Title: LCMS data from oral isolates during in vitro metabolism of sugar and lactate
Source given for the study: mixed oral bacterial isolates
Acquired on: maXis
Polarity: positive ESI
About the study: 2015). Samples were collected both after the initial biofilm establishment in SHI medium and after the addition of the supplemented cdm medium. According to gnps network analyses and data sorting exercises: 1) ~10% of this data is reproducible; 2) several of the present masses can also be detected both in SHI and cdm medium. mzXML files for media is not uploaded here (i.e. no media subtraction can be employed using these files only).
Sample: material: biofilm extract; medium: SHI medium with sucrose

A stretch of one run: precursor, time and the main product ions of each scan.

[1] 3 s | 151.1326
{91.0524, 0.092}
{106.0669, 0.078}
{110.9739, 0.085}
{120.0811, 0.182}
{132.0059, 0.208}
{134.0964, 0.169}
{135.1037, 1.000}
{135.9429, 0.081}
{148.1121, 0.097}
{151.1309, 0.371}

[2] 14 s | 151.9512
{105.9625, 0.054}
{107.9588, 0.057}
{117.0753, 0.044}
{120.0811, 0.125}
{121.0856, 0.067}
{129.0231, 0.042}
{134.0966, 0.247}
{135.1040, 1.000}
{136.1068, 0.175}
{150.1275, 0.915}

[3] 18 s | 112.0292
{96.0074, 1.000}
{98.9748, 0.547}
{110.0596, 0.589}

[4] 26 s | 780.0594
{159.0267, 1.000}
{159.0620, 0.100}
{160.0276, 0.141}
{344.9878, 0.078}
{370.9611, 0.078}
{395.0357, 0.081}
{523.5417, 0.078}
{550.0154, 0.101}
{644.0040, 0.249}
{645.0016, 0.095}

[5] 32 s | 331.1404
{131.0042, 0.122}
{141.0719, 0.113}
{152.0076, 0.128}
{153.0621, 0.105}
{177.0047, 0.216}
{177.0621, 1.000}
{178.0671, 0.103}
{193.0067, 0.113}
{257.0385, 0.117}
{301.0724, 0.147}

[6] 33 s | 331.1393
{131.0018, 0.129}
{177.0072, 0.233}
{177.0623, 1.000}
{178.0678, 0.166}
{179.0813, 0.111}
{195.0750, 0.111}
{196.0716, 0.118}
{257.0448, 0.199}
{271.9678, 0.130}
{320.0779, 0.115}

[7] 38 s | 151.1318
{107.0487, 0.064}
{108.0787, 0.059}
{119.0878, 0.058}
{120.0774, 0.102}
{132.0807, 0.058}
{134.0958, 0.207}
{135.1037, 1.000}
{136.1070, 0.153}
{140.9844, 0.054}
{151.1300, 0.338}

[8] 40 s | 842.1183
{221.0873, 0.228}
{237.0971, 0.073}
{379.0386, 0.096}
{513.4407, 0.092}
{552.1830, 0.076}
{641.5743, 0.101}
{643.4459, 0.078}
{644.0083, 1.000}
{645.0054, 0.197}
{646.0180, 0.085}

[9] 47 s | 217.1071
{100.9925, 0.100}
{107.0487, 0.122}
{113.9622, 0.094}
{127.9785, 0.091}
{128.9812, 0.182}
{146.9973, 0.120}
{171.1077, 0.105}
{179.0307, 0.125}
{184.0449, 0.091}
{217.1037, 1.000}

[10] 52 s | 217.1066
{136.9307, 0.161}
{141.1026, 0.255}
{142.1424, 0.139}
{143.0621, 0.173}
{154.9465, 0.141}
{169.1318, 0.241}
{182.0847, 0.146}
{197.1306, 0.450}
{215.1406, 0.229}
{217.1034, 1.000}

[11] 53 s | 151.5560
{91.0557, 0.079}
{96.0817, 0.073}
{118.0613, 0.086}
{120.0804, 0.081}
{132.0038, 0.228}
{134.0959, 0.325}
{135.1038, 1.000}
{136.1079, 0.220}
{148.1118, 0.073}
{150.0131, 0.082}

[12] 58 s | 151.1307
{107.0673, 0.172}
{120.0787, 0.368}
{124.0180, 0.115}
{132.0036, 0.170}
{134.0956, 0.740}
{134.1204, 0.101}
{135.1050, 1.000}
{136.1080, 0.280}
{149.1309, 0.099}
{151.1296, 0.318}
